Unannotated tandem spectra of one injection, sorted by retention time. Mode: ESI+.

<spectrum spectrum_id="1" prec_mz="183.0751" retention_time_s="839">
<mass_to_charge>80.9936 98.9857 105.0352 127.0153 137.0567 137.9652 141.9367 141.9576 155.0484 155.0657</mass_to_charge>
<intensity>10.8 26.7 23.2 92.0 16.6 21.6 16.0 35.3 100.0 22.9</intensity>
</spectrum>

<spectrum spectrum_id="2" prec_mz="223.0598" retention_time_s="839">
<mass_to_charge>121.0807 139.0371 149.0231 167.0854 177.0545 177.0726 177.1067 205.0823 207.0318 223.0633</mass_to_charge>
<intensity>6.5 7.6 39.3 4.9 15.6 8.3 8.3 13.5 100.0 91.9</intensity>
</spectrum>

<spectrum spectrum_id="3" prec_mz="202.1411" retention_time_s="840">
<mass_to_charge>71.0513 86.0974 90.0569 132.1021 143.9576 156.1007 156.1384 184.1349 202.1448</mass_to_charge>
<intensity>4.4 54.8 3.0 98.8 2.2 3.4 100.0 25.8 66.4</intensity>
</spectrum>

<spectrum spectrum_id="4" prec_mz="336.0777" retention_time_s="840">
<mass_to_charge>123.1156 175.1256 202.1054 247.1448 248.1472 266.9973 283.0298 283.1584 301.0401 301.1715</mass_to_charge>
<intensity>10.0 8.2 27.0 36.2 100.0 90.4 82.1 15.4 13.9 13.7</intensity>
</spectrum>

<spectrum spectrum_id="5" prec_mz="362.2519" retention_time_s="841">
<mass_to_charge>88.0771 123.1152 202.1066 216.1228 220.1191 227.1388 243.1552 284.1814 304.1807 362.2512</mass_to_charge>
<intensity>8.0 13.0 29.5 9.3 100.0 8.0 9.7 9.2 7.6 66.5</intensity>
</spectrum>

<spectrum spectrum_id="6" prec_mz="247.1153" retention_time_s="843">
<mass_to_charge>72.0827 120.0815 155.0830 174.1275 188.0132 202.1201 205.0674 219.1491 229.0966 229.1102</mass_to_charge>
<intensity>10.6 56.2 7.4 29.7 6.8 16.6 9.0 100.0 5.8 6.0</intensity>
</spectrum>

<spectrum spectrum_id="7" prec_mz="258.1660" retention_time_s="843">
<mass_to_charge>167.1353 181.9323 198.1479 205.1236 216.1558 222.1509 223.1340 226.1954 240.1595 258.1638</mass_to_charge>
<intensity>6.8 3.9 8.5 5.3 3.5 16.8 36.5 3.6 100.0 15.6</intensity>
</spectrum>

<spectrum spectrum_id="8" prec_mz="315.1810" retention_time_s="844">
<mass_to_charge>120.0550 123.1138 143.0941 170.1189 202.1145 228.1237 230.0288 269.1199 284.1894 315.1775</mass_to_charge>
<intensity>14.0 13.0 16.8 25.8 89.6 13.9 14.9 21.2 13.7 100.0</intensity>
</spectrum>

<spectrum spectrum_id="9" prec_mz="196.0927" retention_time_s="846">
<mass_to_charge>136.0751 148.0403 150.0568 150.0911 154.0853 154.9661 161.0662 168.0996 178.0363 196.0956</mass_to_charge>
<intensity>100.0 8.3 5.3 21.4 4.2 11.1 3.7 18.5 5.1 36.7</intensity>
</spectrum>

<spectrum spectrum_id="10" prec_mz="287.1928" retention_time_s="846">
<mass_to_charge>86.0997 123.1173 128.1074 132.1025 143.0963 156.1024 199.1346 202.1033 243.1505 287.1931</mass_to_charge>
<intensity>31.9 45.3 92.1 44.9 41.9 32.3 31.1 33.6 35.5 100.0</intensity>
</spectrum>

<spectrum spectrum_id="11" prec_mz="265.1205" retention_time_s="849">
<mass_to_charge>149.0233 173.0926 205.0696 217.1382 219.1542 223.0791 224.1242 247.1133 247.1866 265.1209</mass_to_charge>
<intensity>14.0 13.3 46.6 34.3 50.7 22.6 14.1 67.3 19.0 100.0</intensity>
</spectrum>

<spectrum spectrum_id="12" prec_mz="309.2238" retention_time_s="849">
<mass_to_charge>59.0521 117.0917 165.0916 175.1317 183.1176 193.1592 202.1055 273.1735 291.1420 291.1964</mass_to_charge>
<intensity>61.8 100.0 28.5 70.9 60.0 33.2 87.8 32.1 42.0 91.2</intensity>
</spectrum>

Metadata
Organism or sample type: Aspergillus sydowii
Mass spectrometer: TripleTOF 5600
Preparation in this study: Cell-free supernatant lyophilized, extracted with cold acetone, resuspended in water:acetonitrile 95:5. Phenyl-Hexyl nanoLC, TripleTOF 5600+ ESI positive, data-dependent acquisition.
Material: culture supernatant
Treatment: 1 M NaCl (optimal)
Method: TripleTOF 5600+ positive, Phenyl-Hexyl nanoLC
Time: 4 days
Strain: EXF-12860
Study: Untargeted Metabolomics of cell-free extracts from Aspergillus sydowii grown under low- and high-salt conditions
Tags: untargeted metabolomics, exometabolome, aspergillus
